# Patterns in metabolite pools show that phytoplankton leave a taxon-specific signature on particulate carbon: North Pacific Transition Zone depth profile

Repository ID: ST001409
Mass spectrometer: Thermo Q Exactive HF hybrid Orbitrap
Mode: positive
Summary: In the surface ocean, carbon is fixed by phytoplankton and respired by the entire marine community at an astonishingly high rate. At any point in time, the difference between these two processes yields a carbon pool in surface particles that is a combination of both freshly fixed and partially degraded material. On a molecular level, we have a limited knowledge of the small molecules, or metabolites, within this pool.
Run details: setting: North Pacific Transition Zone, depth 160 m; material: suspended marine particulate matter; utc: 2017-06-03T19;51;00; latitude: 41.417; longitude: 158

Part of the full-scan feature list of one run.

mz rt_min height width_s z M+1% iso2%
98.978 13.30 3.6e4 11 - - -
217.107 13.31 3.7e4 50 - - -
137.056 13.32 5.4e4 31 - - -
128.071 13.32 3.7e4 11 - - -
95.086 13.34 5.2e4 61 - - -
710.879 13.34 4.4e4 28 - - -
147.113 13.34 3.4e4 29 - - -
167.050 13.36 5.9e4 19 - - -
138.103 13.36 4.7e4 100 - - -
504.912 13.36 4.7e4 14 - - -
546.938 13.36 4.0e4 11 - - -
289.984 13.36 3.9e4 8 - - -
127.050 13.36 3.5e4 5 - - -
111.039 13.36 3.4e4 14 - - -
296.046 13.37 5.4e4 50 - - -
168.077 13.37 4.3e4 67 - - -
183.994 13.39 6.6e4 44 - - -
270.279 13.39 3.7e4 6 - - -
181.109 13.39 3.5e4 9 - - -
277.053 13.40 1.0e5 8 - - -
180.113 13.40 3.7e4 49 - - -
173.031 13.42 1.7e5 8 - - -
143.067 13.42 1.3e5 108 - - -
100.112 13.42 8.8e4 43 - - -
225.037 13.42 5.6e4 7 - - -
219.899 13.42 4.0e4 6 - - -
64.065 13.42 3.6e4 55 - - -
481.941 13.42 3.5e4 9 - - -
251.985 13.42 3.4e4 45 - - -
193.063 13.43 1.4e5 58 - - -
127.025 13.43 5.6e4 5 - - -
168.113 13.43 5.0e4 10 - - -
282.000 13.43 3.6e4 6 - - -
190.050 13.43 3.6e4 25 - - -
354.939 13.44 1.0e5 75 - - -
249.185 13.44 4.4e4 52 - - -
135.102 13.44 4.3e4 29 - - -
396.037 13.44 4.2e4 23 - - -
288.289 13.44 4.2e4 6 - - -
140.118 13.44 3.4e4 24 - - -
216.085 13.46 4.9e4 18 - - -
136.022 13.46 3.6e4 42 - - -
160.097 13.47 4.5e4 28 - - -
172.152 13.47 3.4e4 6 - - -
87.092 13.49 6.2e4 33 - - -
124.004 13.49 5.1e4 112 - - -
333.026 13.49 4.4e4 19 - - -
192.888 13.49 3.8e4 18 - - -
116.118 13.50 1.4e5 31 - - -
153.039 13.50 4.2e4 13 - - -
85.077 13.50 3.6e4 6 - - -
310.988 13.52 3.9e4 6 - - -
110.009 13.54 8.8e4 28 - - -
223.052 13.54 4.5e4 55 - - -
147.977 13.56 5.3e4 116 - - -
116.071 13.56 5.0e4 102 - - -
150.066 13.56 3.6e4 20 - - -
195.088 13.56 3.4e4 9 - - -
115.059 13.61 1.7e5 6 - - -
166.082 13.61 1.3e5 49 - - -
163.033 13.61 1.3e5 128 - - -
241.024 13.61 7.1e4 16 - - -
227.538 13.61 6.0e4 20 - - -
272.009 13.61 5.7e4 11 - - -
328.978 13.62 1.1e5 129 - - -
83.018 13.62 4.0e4 13 - - -
142.098 13.62 3.9e4 23 - - -
401.247 13.62 3.5e4 20 - - -
603.893 13.62 3.5e4 11 - - -
126.077 13.64 5.4e4 42 - - -
239.985 13.64 5.0e4 74 - - -
482.938 13.64 3.6e4 23 - - -
140.118 13.64 3.4e4 7 - - -
140.021 13.65 1.4e5 184 - - -
455.961 13.65 5.3e4 44 - - -
711.881 13.65 4.7e4 33 - - -
160.018 13.65 4.2e4 7 - - -
170.118 13.67 4.3e4 8 - - -
135.102 13.67 4.2e4 32 - - -
168.113 13.67 4.2e4 61 - - -
267.976 13.67 3.8e4 72 - - -
353.207 13.67 3.7e4 43 - - -
333.026 13.67 3.6e4 13 - - -
282.000 13.67 3.5e4 9 - - -
100.040 13.68 4.9e4 111 - - -
712.879 13.68 4.8e4 47 - - -
123.141 13.68 3.5e4 24 - - -
199.180 13.70 3.9e4 24 - - -
309.991 13.70 3.4e4 13 - - -
158.015 13.71 1.9e5 195 - - -
503.912 13.71 8.2e4 73 - - -
167.050 13.71 7.4e4 15 - - -
142.048 13.71 6.8e4 65 - - -
270.279 13.71 3.7e4 31 - - -
731.852 13.71 3.5e4 13 - - -
84.012 13.73 2.3e5 126 - - -
115.123 13.73 5.1e4 43 - - -
98.978 13.76 4.0e4 23 - - -
225.037 13.77 5.1e4 16 - - -
370.234 13.77 4.1e4 6 - - -
115.095 13.77 3.5e4 7 - - -
95.049 13.77 3.5e4 13 - - -
213.094 13.79 4.9e4 21 - - -
165.102 13.79 4.6e4 151 - - -
216.085 13.79 4.3e4 42 - - -
289.984 13.79 3.6e4 13 - - -
76.076 13.79 3.5e4 24 - - -
160.097 13.80 4.4e4 10 - - -
116.059 13.80 3.9e4 5 - - -
136.022 13.80 3.9e4 12 - - -
177.055 13.82 4.3e4 14 - - -
441.992 13.82 4.1e4 28 - - -
324.846 13.82 3.7e4 40 - - -
167.043 13.82 3.5e4 7 - - -
150.112 13.82 3.5e4 11 - - -
817.822 13.82 3.5e4 13 - - -
144.102 13.83 5.0e4 10 - - -
481.941 13.83 3.8e4 19 - - -
142.071 13.85 5.9e4 186 - - -
144.052 13.86 6.9e4 133 - - -
195.121 13.86 4.5e4 41 - - -
206.077 13.86 4.2e4 9 - - -
417.979 13.86 4.1e4 18 - - -
458.882 13.86 4.1e4 13 - - -
231.983 13.88 2.0e5 203 - - -
130.098 13.88 4.5e4 49 - - -
120.102 13.88 3.8e4 25 - - -
256.263 13.88 3.7e4 5 - - -
456.884 13.88 3.7e4 29 - - -
158.027 13.88 3.6e4 14 - - -
140.056 13.89 4.9e4 29 - - -
356.938 13.89 4.5e4 29 - - -
410.971 13.89 4.2e4 44 - - -
195.088 13.89 3.6e4 27 - - -
138.103 13.91 4.9e4 28 - - -
142.002 13.92 9.6e4 15 - - -
733.852 13.92 5.0e4 55 - - -
240.998 13.94 1.1e5 77 - - -
279.159 13.94 5.2e4 79 - - -
365.207 13.94 5.1e4 85 - - -
96.056 13.94 4.2e4 84 - - -
157.980 13.94 3.9e4 26 - - -
153.102 13.94 3.8e4 38 - - -
254.999 13.94 3.4e4 7 - - -
241.024 13.95 6.9e4 11 - - -
115.561 13.95 3.4e4 4 - - -
732.854 13.95 3.4e4 5 - - -
115.059 13.98 1.3e5 15 - - -
453.974 13.98 4.2e4 38 - - -
109.101 13.98 4.0e4 37 - - -
713.879 13.98 4.0e4 29 - - -
109.076 14.00 1.5e5 83 - - -
326.925 14.00 3.6e4 7 - - -
626.910 14.03 6.8e4 42 - - -
312.910 14.03 5.4e4 116 - - -
194.887 14.03 4.9e4 67 - - -
504.913 14.03 3.5e4 26 - - -
222.057 14.03 3.5e4 13 - - -
143.011 14.04 1.0e5 136 - - -
115.060 14.04 8.7e4 5 - - -
327.001 14.04 6.1e4 17 - - -
219.899 14.04 5.8e4 60 - - -
227.540 14.04 5.5e4 27 - - -
160.097 14.04 4.8e4 22 - - -
127.050 14.04 4.8e4 49 - - -
540.211 14.04 4.7e4 19 - - -
710.880 14.04 4.6e4 21 - - -
187.127 14.04 4.3e4 33 - - -
370.233 14.04 4.1e4 9 - - -
167.007 14.04 3.8e4 26 - - -
140.118 14.04 3.8e4 17 - - -
396.037 14.04 3.8e4 18 - - -
353.207 14.04 3.6e4 21 - - -
108.081 14.04 3.5e4 22 - - -
310.988 14.04 3.5e4 31 - - -
277.199 14.04 3.5e4 40 - - -
144.004 14.04 3.4e4 12 - - -
140.067 14.06 1.9e5 206 - - -
221.023 14.06 1.1e5 132 - - -
501.949 14.06 4.6e4 64 - - -
177.054 14.06 4.0e4 4 - - -
309.992 14.06 3.4e4 23 - - -
152.039 14.09 1.0e5 50 - - -
83.018 14.09 3.4e4 30 - - -
148.106 14.12 4.0e4 13 - - -
88.051 14.12 3.7e4 40 - - -
115.059 14.13 1.3e5 18 - - -
167.050 14.13 7.7e4 26 - - -
193.108 14.13 3.5e4 14 - - -
142.048 14.15 6.4e4 32 - - -
142.097 14.15 3.8e4 42 - - -
232.984 14.16 6.1e4 164 - - -
123.393 14.16 4.9e4 16 - - -
86.097 14.16 4.6e4 21 - - -
175.087 14.16 3.9e4 6 - - -
82.538 14.18 1.2e5 7 - - -
102.067 14.18 1.1e5 86 - - -
502.915 14.18 7.8e4 198 - - -
283.282 14.18 6.2e4 23 - - -
221.897 14.18 5.4e4 37 - - -
185.095 14.18 5.1e4 27 - - -
99.041 14.18 4.8e4 38 - - -
115.095 14.18 3.7e4 29 - - -
91.030 14.18 3.5e4 20 - - -
139.028 14.19 6.0e4 49 - - -
238.988 14.19 4.7e4 67 - - -
603.894 14.19 4.2e4 10 - - -
157.097 14.19 3.6e4 15 - - -
101.053 14.21 4.6e4 14 - - -
122.060 14.21 4.4e4 18 - - -
176.025 14.21 4.2e4 43 - - -
199.180 14.21 4.1e4 18 - - -
274.274 14.21 4.0e4 31 - - -
147.113 14.21 4.0e4 20 - - -
241.024 14.22 5.7e4 6 - - -
496.918 14.24 4.6e4 42 - - -
167.043 14.25 3.8e4 18 - - -
331.962 14.25 3.4e4 15 - - -
504.913 14.27 3.7e4 21 - - -
104.107 14.27 3.4e4 16 - - -
115.059 14.28 1.3e5 15 - - -
153.039 14.28 4.2e4 16 - - -
270.279 14.28 4.2e4 15 - - -
289.984 14.28 3.9e4 29 - - -
126.091 14.28 3.8e4 11 - - -
229.016 14.30 4.9e4 200 - - -
650.883 14.30 4.9e4 37 - - -
441.992 14.30 4.6e4 13 - - -
733.851 14.30 4.6e4 14 - - -
206.077 14.30 3.7e4 11 - - -
184.057 14.31 6.4e4 40 - - -
126.077 14.31 4.7e4 33 - - -
135.066 14.31 4.4e4 47 - - -
284.988 14.33 1.2e5 138 - - -
277.088 14.33 4.4e4 11 - - -
136.022 14.33 4.1e4 27 - - -
412.948 14.33 3.5e4 5 - - -
647.883 14.34 9.4e4 90 - - -
208.074 14.34 7.4e4 22 - - -
154.097 14.34 4.5e4 31 - - -
223.986 14.34 4.2e4 18 - - -
228.069 14.34 3.4e4 18 - - -
155.982 14.36 2.2e5 194 - - -
101.026 14.36 6.1e4 42 - - -
352.014 14.36 5.6e4 20 - - -
84.045 14.36 5.4e4 59 - - -
157.979 14.36 4.5e4 13 - - -
712.878 14.36 4.5e4 25 - - -
189.113 14.36 4.3e4 13 - - -
217.107 14.36 4.3e4 60 - - -
199.998 14.36 4.2e4 22 - - -
138.091 14.36 4.2e4 14 - - -
199.006 14.37 1.6e5 182 - - -
75.056 14.37 1.4e5 71 - - -
157.028 14.37 8.2e4 125 - - -
226.034 14.37 6.3e4 32 - - -
356.279 14.37 4.1e4 19 - - -
416.978 14.39 1.2e5 33 - - -
192.888 14.39 6.8e4 21 - - -
458.971 14.39 4.6e4 116 - - -
129.077 14.39 4.4e4 31 - - -
286.976 14.39 3.9e4 10 - - -
99.092 14.39 3.5e4 7 - - -
95.086 14.39 3.4e4 12 - - -
115.059 14.40 1.8e5 12 - - -
142.002 14.40 1.1e5 28 - - -
184.098 14.40 4.8e4 4 - - -
193.066 14.40 4.0e4 7 - - -
120.091 14.40 3.6e4 13 - - -
203.150 14.42 4.2e4 14 - - -
211.096 14.42 3.5e4 13 - - -
167.154 14.42 3.4e4 24 - - -
731.852 14.43 4.0e4 34 - - -
201.001 14.43 3.4e4 12 - - -
125.020 14.45 1.2e5 89 - - -
324.846 14.45 4.2e4 6 - - -
628.909 14.46 6.8e4 202 - - -
225.037 14.46 6.7e4 18 - - -
710.878 14.46 5.0e4 19 - - -
85.051 14.46 4.8e4 181 - - -
276.092 14.46 4.1e4 9 - - -
224.037 14.48 2.1e5 109 - - -
102.022 14.48 9.2e4 9 - - -
118.035 14.48 7.5e4 28 - - -
233.980 14.48 7.5e4 105 - - -
296.046 14.48 4.5e4 25 - - -
327.001 14.48 4.4e4 14 - - -
121.966 14.48 3.9e4 11 - - -
163.133 14.49 5.0e4 52 - - -
156.038 14.49 4.4e4 5 - - -
228.069 14.49 4.2e4 11 - - -
143.030 14.49 4.2e4 16 - - -
168.050 14.49 4.0e4 89 - - -
282.027 14.49 3.4e4 4 - - -
369.050 14.51 8.2e4 31 - - -
473.964 14.52 1.9e5 4 - - -
224.979 14.54 1.7e5 4 - - -
468.904 14.54 1.6e5 4 - - -
286.967 14.54 1.0e5 4 - - -
328.995 14.54 8.2e4 4 - - -
223.023 14.54 7.3e4 6 - - -
258.955 14.54 5.2e4 4 - - -
521.898 14.55 1.0e5 4 - - -
326.031 14.55 6.3e4 6 - - -
353.055 14.55 5.7e4 7 - - -
306.974 14.55 3.9e4 5 - - -
205.001 14.57 1.0e5 55 - - -
379.938 14.57 5.9e4 7 - - -
122.060 14.57 4.0e4 13 - - -
280.958 14.58 1.4e5 23 - - -
537.892 14.60 2.2e5 30 - - -
116.001 14.60 1.8e5 29 - - -
95.546 14.60 1.4e5 24 - - -
442.869 14.60 1.2e5 50 - - -
294.991 14.60 1.1e5 23 - - -
111.039 14.60 9.5e4 37 - - -
684.830 14.60 8.1e4 32 - - -
91.055 14.60 7.0e4 30 - - -
748.822 14.60 6.2e4 32 - - -
347.984 14.60 5.7e4 17 - - -
86.097 14.60 3.6e4 10 - - -
880.488 14.61 2.4e5 9 1 62 -
134.025 14.61 1.9e5 28 - - -
874.446 14.61 1.3e5 9 - - -
816.851 14.61 1.3e5 29 - - -
817.948 14.61 1.2e5 11 - - -
231.994 14.61 7.3e4 23 - - -
438.912 14.61 6.1e4 25 - - -
169.109 14.61 3.8e4 6 - - -
759.452 14.63 1.4e5 13 - - -
458.883 14.63 7.5e4 20 - - -
552.921 14.63 7.0e4 6 - - -
613.857 14.63 6.8e4 31 - - -
628.886 14.64 2.2e5 33 - - -
364.013 14.64 2.2e5 22 - - -
135.032 14.64 2.2e5 30 - - -
115.059 14.64 2.2e5 14 - - -
765.494 14.64 2.0e5 15 - - -
766.492 14.64 1.9e5 12 1 39 -
321.984 14.64 1.5e5 30 - - -
875.444 14.64 1.4e5 7 1 50 -
369.943 14.64 1.3e5 26 - - -
551.873 14.64 1.3e5 27 - - -
701.954 14.64 1.1e5 19 - - -
726.853 14.64 9.2e4 16 - - -
823.491 14.64 8.4e4 4 - - -
535.506 14.64 7.8e4 10 - - -
232.999 14.64 7.6e4 11 - - -
680.883 14.64 7.4e4 17 - - -
706.800 14.64 6.8e4 20 - - -
482.001 14.64 6.4e4 16 - - -
719.879 14.64 4.5e4 4 - - -
655.832 14.66 1.6e5 39 - - -
832.876 14.66 9.4e4 20 - - -
717.882 14.66 8.7e4 29 - - -
482.951 14.66 5.6e4 14 - - -
687.825 14.66 4.7e4 7 - - -
125.090 14.66 4.0e4 15 - - -
134.027 14.67 2.0e5 21 - - -
568.836 14.67 2.0e5 28 1 38 -
711.991 14.67 1.5e5 21 - - -
690.970 14.67 1.2e5 16 - - -
704.851 14.67 1.2e5 32 - - -
354.924 14.67 1.1e5 30 - - -
604.886 14.67 9.4e4 31 - - -
263.054 14.67 9.0e4 52 - - -
235.938 14.67 8.6e4 36 - - -
600.889 14.67 8.4e4 14 - - -
436.879 14.67 8.0e4 51 - - -
746.825 14.67 7.6e4 13 - - -
253.949 14.67 5.9e4 21 - - -
310.952 14.67 5.2e4 11 - - -
470.919 14.67 5.0e4 17 - - -
512.843 14.67 4.7e4 7 - - -
586.909 14.67 4.6e4 7 - - -
112.076 14.67 3.9e4 46 - - -
817.848 14.69 2.3e5 29 1 27 30
220.024 14.69 2.1e5 55 - - -
683.830 14.69 2.0e5 32 - - -
498.862 14.69 1.8e5 37 - - -
602.889 14.69 1.7e5 38 - - -
685.827 14.69 1.6e5 29 - - -
82.538 14.69 1.6e5 12 - - -
596.995 14.69 1.5e5 12 - - -
563.893 14.69 1.5e5 28 - - -
650.500 14.69 1.4e5 13 1 59 -
798.823 14.69 1.3e5 15 - - -
450.895 14.69 1.2e5 20 - - -
705.799 14.69 1.2e5 40 - - -
625.840 14.69 1.2e5 20 - - -
487.895 14.69 1.2e5 39 - - -
515.889 14.69 1.0e5 28 - - -
510.846 14.69 9.9e4 36 - - -
826.985 14.69 8.8e4 8 - - -
396.901 14.69 8.1e4 46 - - -
227.536 14.69 7.9e4 19 - - -
538.893 14.69 7.5e4 29 - - -
470.866 14.69 7.3e4 24 - - -
456.884 14.69 7.1e4 48 - - -
104.049 14.69 7.0e4 20 - - -
